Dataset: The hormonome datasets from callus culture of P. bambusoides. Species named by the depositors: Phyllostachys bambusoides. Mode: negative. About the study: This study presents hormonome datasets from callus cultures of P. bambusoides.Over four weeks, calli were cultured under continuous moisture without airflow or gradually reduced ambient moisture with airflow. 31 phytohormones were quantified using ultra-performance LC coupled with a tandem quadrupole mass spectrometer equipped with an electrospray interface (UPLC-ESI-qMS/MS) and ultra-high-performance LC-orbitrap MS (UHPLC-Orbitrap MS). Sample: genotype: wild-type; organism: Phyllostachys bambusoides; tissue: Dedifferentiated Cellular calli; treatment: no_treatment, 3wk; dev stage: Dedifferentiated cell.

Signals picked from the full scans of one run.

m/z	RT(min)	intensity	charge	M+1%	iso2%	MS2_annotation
290.988	6.07	1.8e3	-	-	-
289.057	6.09	2.0e3	-	-	-
291.091	6.12	1.5e5	-	-	-
289.024	6.12	2.7e3	-	-	-
289.166	6.18	2.8e6	-	-	-
291.181	6.18	1.8e5	-	-	-
291.172	6.18	4.2e4	-	-	-
291.099	6.29	1.7e4	-	-	-
289.026	6.31	2.4e3	-	-	-
289.076	6.34	1.3e4	-	-	-
289.061	6.36	3.1e3	-	-	-
291.181	6.37	8.4e4	-	-	-
289.112	6.38	4.6e3	-	-	-
291.161	6.40	2.5e3	-	-	-
289.120	6.40	2.9e4	-	-	-
290.988	6.41	1.9e3	-	-	-
289.051	6.45	5.4e3	-	-	-
291.091	6.46	5.5e5	-	-	-
289.130	6.50	2.2e5	-	-	-
289.141	6.58	4.1e3	-	-	-
291.181	6.59	7.8e4	-	-	-
291.109	6.60	4.6e4	-	-	-
289.061	6.61	4.1e3	-	-	-
289.183	6.63	4.8e3	-	-	-
289.179	6.63	3.3e3	-	-	-
289.152	6.63	2.9e3	-	-	-
289.149	6.65	4.8e3	-	-	-
291.126	6.65	2.0e3	-	-	-
289.130	6.68	2.0e5	-	-	-
290.962	6.70	2.3e3	-	-	-
288.965	6.71	7.9e3	-	-	-
289.024	6.72	3.0e3	-	-	-
289.104	6.73	2.0e3	-	-	-
291.118	6.74	1.0e4	-	-	-
291.073	6.74	1.9e3	-	-	-
291.046	6.76	2.1e3	-	-	-
291.196	6.76	2.0e3	-	-	-
289.149	6.77	2.5e3	-	-	-
289.112	6.79	3.6e3	-	-	-
291.160	6.85	2.3e3	-	-	-
289.120	6.86	1.1e4	-	-	-
291.096	6.88	8.0e5	-	-	-
291.181	6.90	1.0e5	-	-	-
289.179	6.91	3.9e3	-	-	-
289.181	6.92	5.9e3	-	-	-
289.104	6.93	1.8e3	-	-	-
291.145	6.96	1.3e5	-	-	-
290.988	7.03	1.4e3	-	-	-
289.076	7.04	1.4e5	-	-	-
291.071	7.05	5.5e3	-	-	-
289.152	7.07	6.7e3	-	-	-
291.135	7.07	4.0e5	-	-	-
289.092	7.10	1.6e5	-	-	-
291.161	7.12	1.7e3	-	-	-
289.152	7.16	2.9e3	-	-	-
291.160	7.16	1.2e3	-	-	-
291.091	7.19	6.7e4	-	-	-
289.108	7.20	7.3e3	-	-	-
289.121	7.21	4.4e3	-	-	-
291.145	7.22	2.5e5	-	-	-
291.171	7.25	2.6e4	-	-	-
289.166	7.26	1.5e6	-	-	-
291.196	7.28	1.9e3	-	-	-
289.103	7.29	4.6e3	-	-	-
291.160	7.34	2.0e3	-	-	-
289.084	7.35	1.1e4	-	-	-
290.987	7.35	1.4e3	-	-	-
289.120	7.38	2.4e4	-	-	-
291.052	7.39	3.6e3	-	-	-
291.161	7.41	1.6e3	-	-	-
289.062	7.42	2.4e4	-	-	-
291.197	7.45	1.7e3	-	-	-
289.130	7.47	4.0e5	-	-	-
291.091	7.48	6.9e4	-	-	-
137.049	7.52	7.2e3	-	-	-
141.056	7.55	1.8e4	-	-	-
136.991	7.56	2.9e3	-	-	-
141.092	7.56	1.3e4	-	-	-
137.004	7.58	3.4e3	-	-	-
141.031	7.61	3.7e3	-	-	-
140.994	7.62	8.0e2	-	-	-
141.019	7.64	1.9e4	-	-	-
137.020	7.67	3.1e4	-	-	-
141.031	7.70	4.2e3	-	-	-
137.044	7.71	1.4e3	-	-	-
140.986	7.75	5.1e4	-	-	-
141.056	7.75	1.5e4	-	-	-
137.097	7.76	1.3e3	-	-	-
137.020	7.79	2.8e3	-	-	-
136.991	7.80	3.6e3	-	-	-
137.029	7.80	1.2e3	-	-	-
141.017	7.81	4.8e4	-	-	-
137.044	7.83	8.8e2	-	-	-
141.050	7.85	2.0e4	-	-	-
137.061	7.86	3.6e3	-	-	-
137.029	7.90	1.7e3	-	-	-
140.986	7.91	4.7e4	-	-	-
137.020	7.92	1.7e3	-	-	-
137.036	7.93	3.4e3	-	-	-
136.991	7.93	2.9e3	-	-	-
136.974	7.95	1.8e3	-	-	-
137.029	7.95	1.1e3	-	-	-
141.044	7.99	3.4e3	-	-	-
141.068	7.99	8.0e2	-	-	-
136.991	8.00	2.8e3	-	-	-
141.050	8.02	5.6e5	-	-	-
137.018	8.08	9.7e2	-	-	-
137.024	8.11	1.8e5	-	-	-	C7H5O3-
140.986	8.21	5.0e4	-	-	-
137.029	8.21	9.4e2	-	-	-
136.991	8.23	3.1e3	-	-	-
137.061	8.25	3.8e3	-	-	-
141.002	8.25	5.1e2	-	-	-
137.044	8.26	9.5e2	-	-	-
141.031	8.26	3.7e3	-	-	-
137.097	8.27	1.8e3	-	-	-
141.092	8.30	1.4e4	-	-	-
141.056	8.38	3.1e4	-	-	-
140.986	8.39	3.9e4	-	-	-
136.999	8.40	1.2e3	-	-	-
137.049	8.45	1.4e3	-	-	-
137.024	8.48	1.0e5	-	-	-
137.036	8.54	3.2e3	-	-	-
136.991	8.56	3.0e3	-	-	-
137.097	8.57	9.1e2	-	-	-
140.986	8.59	5.2e4	-	-	-
136.991	8.60	2.8e3	-	-	-
137.044	8.61	6.1e2	-	-	-
141.092	8.62	1.8e4	-	-	-
137.097	8.64	5.8e2	-	-	-
140.994	8.68	6.8e2	-	-	-
137.024	8.69	1.1e5	-	-	-
347.118	8.72	6.6e4	-	-	-
349.105	8.74	1.2e4	-	-	-
349.223	8.78	7.4e3	-	-	-
347.172	8.80	8.2e5	-	-	-
349.187	8.82	8.7e4	-	-	-
349.115	8.82	1.5e4	-	-	-
349.177	8.82	5.5e4	-	-	-
347.162	8.87	7.7e4	-	-	-
347.089	8.87	3.4e5	-	-	-
349.151	8.88	3.1e5	-	-	-
347.098	8.97	3.2e3	-	-	-
349.014	9.00	4.4e3	-	-	-
347.162	9.01	3.6e4	-	-	-
347.190	9.03	3.3e4	-	-	-
347.125	9.04	4.8e4	-	-	-
349.163	9.05	2.5e6	-	-	-
347.081	9.10	2.2e4	-	-	-
347.172	9.14	2.6e5	-	-	-
347.197	9.17	1.2e3	-	-	-
349.094	9.21	3.6e5	-	-	-
349.187	9.22	9.5e4	-	-	-
346.995	9.30	8.3e4	-	-	-
349.223	9.32	7.0e3	-	-	-
347.198	9.33	2.7e3	-	-	-
347.055	9.35	1.7e3	-	-	-
349.070	9.36	2.3e3	-	-	-
347.031	9.38	5.4e3	-	-	-
349.141	9.41	3.0e4	-	-	-
347.135	9.42	5.3e5	-	-	-
347.117	9.49	1.1e4	-	-	-
179.056	9.55	5.2e3	-	-	-
179.108	9.55	1.7e3	-	-	-
174.049	9.59	1.3e3	-	-	-
179.083	9.60	1.4e3	-	-	-
179.088	9.63	6.2e4	-	-	-
178.978	9.68	4.3e4	-	-	-
179.119	9.70	8.2e3	-	-	-
174.020	9.71	1.6e3	-	-	-
173.995	9.71	8.1e2	-	-	-
179.083	9.79	9.7e2	-	-	-
174.085	9.84	1.3e5	-	-	-
174.122	9.88	9.0e3	-	-	-
179.056	9.90	5.8e3	-	-	-
174.096	9.93	1.4e3	-	-	-
174.049	9.93	1.2e3	-	-	-
178.957	9.93	1.3e3	-	-	-
179.083	9.95	8.9e2	-	-	-
174.067	9.96	8.1e2	-	-	-
179.108	10.00	1.7e3	-	-	-
178.958	10.01	8.6e2	-	-	-
173.926	10.02	5.1e2	-	-	-
179.083	10.04	1.1e3	-	-	-
179.035	10.08	1.4e5	-	-	-
173.995	10.10	1.0e3	-	-	-
179.048	10.12	4.3e4	-	-	-
179.010	10.20	1.1e4	-	-	-
173.995	10.21	8.2e2	-	-	-
179.002	10.21	1.4e3	-	-	-
174.049	10.26	1.2e3	-	-	-
179.119	10.28	9.5e3	-	-	-
174.097	10.29	2.2e3	-	-	-
178.972	10.32	5.8e2	-	-	-
173.995	10.32	7.1e2	-	-	-
174.122	10.39	6.4e3	-	-	-
179.071	10.44	4.1e4	-	-	-
174.049	10.47	1.3e3	-	-	-
173.926	10.57	5.8e2	-	-	-
174.028	10.58	9.6e2	-	-	-
179.087	10.60	8.8e5	-	-	-
179.080	10.63	5.2e3	-	-	-
174.085	10.64	5.8e4	-	-	-
174.110	10.70	1.7e3	-	-	-
174.078	10.70	6.8e2	-	-	-
174.056	10.73	6.9e3	-	-	-
178.994	10.82	3.7e3	-	-	-
179.075	10.84	1.2e3	-	-	-
173.995	10.85	1.0e3	-	-	-
179.083	10.89	5.5e2	-	-	-
179.046	10.90	2.8e3	-	-	-
178.958	10.90	9.5e2	-	-	-
174.049	10.97	1.1e3	-	-	-
179.030	10.98	6.0e2	-	-	-
174.110	11.02	3.1e3	-	-	-
179.071	11.02	4.3e5	-	-	-
174.122	11.04	1.7e4	-	-	-
179.063	11.05	3.6e3	-	-	-
179.080	11.05	2.4e3	-	-	-
179.082	11.06	1.1e3	-	-	-
174.085	11.11	2.4e4	-	-	-
174.077	11.14	4.3e3	-	-	-
179.046	11.16	2.7e3	-	-	-
178.958	11.17	6.5e2	-	-	-
174.122	11.22	2.2e4	-	-	-
179.071	11.22	4.0e5	-	-	-
174.020	11.24	1.3e3	-	-	-
179.108	11.26	1.6e3	-	-	-
178.958	11.32	9.6e2	-	-	-
173.995	11.33	1.2e3	-	-	-
173.926	11.33	9.5e2	-	-	-
179.027	11.37	4.5e3	-	-	-
174.049	11.37	1.2e3	-	-	-
173.926	11.39	1.0e3	-	-	-
179.035	11.39	8.1e5	-	-	-
174.020	11.41	1.3e3	-	-	-
179.046	11.42	2.7e3	-	-	-
179.027	11.44	3.1e3	-	-	-
179.108	11.45	1.3e3	-	-	-
174.041	11.48	2.5e3	-	-	-
263.056	11.52	4.3e3	-	-	-
262.934	11.52	1.7e3	-	-	-
263.035	11.53	5.4e3	-	-	-
263.112	11.56	1.3e4	-	-	-
269.113	11.57	1.4e3	-	-	-
269.249	11.59	1.6e3	-	-	-
269.059	11.65	6.4e2	-	-	-
263.092	11.66	8.8e4	-	-	-
269.005	11.67	7.8e2	-	-	-
262.934	11.69	1.8e3	-	-	-
263.069	11.70	2.7e3	-	-	-
263.104	11.71	1.3e4	-	-	-
269.123	11.72	3.3e3	-	-	-
269.115	11.73	1.3e3	-	-	-
269.249	11.78	1.9e3	-	-	-
262.935	11.80	1.9e3	-	-	-
263.140	11.82	1.8e3	-	-	-
269.059	11.82	2.4e3	-	-	-
263.150	11.83	6.8e3	-	-	-
263.077	11.86	9.9e3	-	-	-
269.044	11.90	2.4e3	-	-	-
269.249	11.97	2.1e3	-	-	-
263.041	11.97	1.1e3	-	-	-
269.176	12.03	9.0e3	-	-	-
263.092	12.05	5.1e4	-	-	-
269.167	12.07	9.6e3	-	-	-
269.123	12.10	1.3e3	-	-	-
269.115	12.12	3.6e3	-	-	-
269.094	12.12	3.6e3	-	-	-
269.078	12.12	2.5e3	-	-	-
263.129	12.15	2.8e4	-	-	-
269.067	12.16	2.3e3	-	-	-
269.123	12.16	1.2e3	-	-	-
263.112	12.18	7.4e3	-	-	-
263.123	12.20	1.2e3	-	-	-
269.103	12.20	2.9e5	-	-	-
263.140	12.27	8.1e2	-	-	-
269.067	12.27	2.4e3	-	-	-
262.935	12.28	1.6e3	-	-	-
269.176	12.30	1.8e4	-	-	-
269.123	12.31	4.8e3	-	-	-
269.067	12.33	2.3e3	-	-	-
269.059	12.34	2.3e3	-	-	-
263.150	12.34	3.4e5	-	-	-
269.093	12.39	1.1e4	-	-	-
269.158	12.42	7.5e3	-	-	-
269.005	12.42	1.4e3	-	-	-
269.123	12.43	1.8e3	-	-	-
263.139	12.43	1.6e3	-	-	-
269.046	12.44	4.4e3	-	-	-
263.104	12.46	9.9e5	-	-	-
269.150	12.48	5.9e3	-	-	-
269.067	12.48	2.2e3	-	-	-
262.976	12.49	2.9e3	-	-	-
263.140	12.52	2.5e3	-	-	-
262.935	12.52	1.2e3	-	-	-
269.059	12.53	2.1e3	-	-	-
263.057	12.57	4.0e3	-	-	-
263.092	12.60	2.1e6	-	-	-
269.067	12.64	1.8e3	-	-	-
269.249	12.65	1.2e3	-	-	-
263.056	12.68	3.4e3	-	-	-
263.069	12.68	2.8e3	-	-	-
269.059	12.70	2.6e3	-	-	-
269.082	12.70	1.5e3	-	-	-
269.150	12.70	1.1e4	-	-	-
262.976	12.73	1.8e3	-	-	-
263.041	12.75	1.3e3	-	-	-
263.140	12.76	1.9e3	-	-	-
269.046	12.78	2.4e3	-	-	-
269.082	12.78	1.3e3	-	-	-
269.158	12.79	8.5e2	-	-	-
263.150	12.81	1.9e4	-	-	-
269.212	12.84	6.3e3	-	-	-
269.069	12.87	2.4e3	-	-	-
263.129	12.88	6.9e4	-	-	-
269.176	12.90	2.1e4	-	-	-
269.123	12.93	1.6e3	-	-	-
269.060	12.94	1.9e3	-	-	-
263.140	12.96	1.0e3	-	-	-
263.041	12.97	1.2e3	-	-	-
269.103	12.98	5.8e4	-	-	-
262.935	13.02	1.9e3	-	-	-
263.177	13.02	2.3e3	-	-	-
269.166	13.07	1.3e6	-	-	-
263.129	13.12	5.0e5	-	-	-
269.175	13.13	1.8e4	-	-	-
269.025	13.13	2.5e3	-	-	-
269.082	13.14	3.1e3	-	-	-
269.046	13.16	5.4e3	-	-	-
269.115	13.16	1.5e3	-	-	-
263.025	13.17	4.6e3	-	-	-
269.139	13.21	1.4e5	-	-	-
269.067	13.24	1.9e3	-	-	-
269.059	13.25	1.9e3	-	-	-
262.935	13.25	2.4e3	-	-	-
269.088	13.26	1.2e4	-	-	-
268.999	13.29	5.9e4	-	-	-
262.976	13.30	1.1e3	-	-	-
263.041	13.33	1.9e3	-	-	-
263.176	13.38	1.2e3	-	-	-
263.140	13.39	1.0e3	-	-	-
269.067	13.39	1.9e3	-	-	-
263.069	13.45	2.1e3	-	-	-
262.935	13.45	1.8e3	-	-	-
263.041	13.48	1.3e3	-	-	-
269.067	13.49	1.8e3	-	-	-
269.124	13.50	1.0e3	-	-	-
263.056	13.50	3.6e3	-	-	-
263.140	13.50	1.4e3	-	-	-
262.976	13.53	1.1e3	-	-	-
268.999	13.54	2.4e4	-	-	-
269.081	13.56	5.0e3	-	-	-
263.077	13.57	7.9e3	-	-	-
269.249	13.58	1.3e3	-	-	-
262.935	13.58	1.7e3	-	-	-
269.159	13.59	3.1e3	-	-	-
269.124	13.59	1.1e3	-	-	-
269.123	13.67	1.2e3	-	-	-
269.114	13.70	2.8e3	-	-	-
269.067	13.70	2.0e3	-	-	-
262.988	13.71	1.1e4	-	-	-
262.935	13.75	1.6e3	-	-	-
268.998	13.80	2.1e3	-	-	-
269.005	13.81	1.2e3	-	-	-
263.140	13.83	1.8e3	-	-	-
263.041	13.83	1.1e3	-	-	-
263.035	13.85	1.7e3	-	-	-
269.082	13.86	3.0e4	-	-	-
269.176	13.87	3.0e4	-	-	-
269.067	13.90	2.0e3	-	-	-
269.035	13.91	1.5e3	-	-	-
263.035	13.92	2.0e3	-	-	-
262.934	13.94	2.2e3	-	-	-
269.059	13.97	2.4e3	-	-	-
269.115	13.97	1.6e3	-	-	-
269.123	13.99	4.4e3	-	-	-
263.041	14.03	1.7e3	-	-	-
263.069	14.04	1.3e3	-	-	-
263.150	14.06	7.8e3	-	-	-
268.999	14.08	1.0e4	-	-	-
263.140	14.09	3.7e3	-	-	-
269.067	14.16	2.2e3	-	-	-
263.035	14.17	1.8e3	-	-	-
263.068	14.23	9.1e2	-	-	-
263.056	14.26	3.3e3	-	-	-
263.177	14.27	2.8e3	-	-	-
269.176	14.27	2.2e5	-	-	-
263.068	14.30	1.2e3	-	-	-
263.140	14.30	9.6e2	-	-	-
262.935	14.31	2.3e3	-	-	-
263.104	14.32	1.5e4	-	-	-
269.017	14.35	1.7e3	-	-	-
263.068	14.38	1.0e3	-	-	-
269.129	14.40	1.4e3	-	-	-
269.082	14.41	1.4e3	-	-	-
263.006	14.43	2.8e4	-	-	-
263.140	14.43	4.2e3	-	-	-
263.035	14.46	2.2e3	-	-	-
262.976	14.46	1.7e3	-	-	-
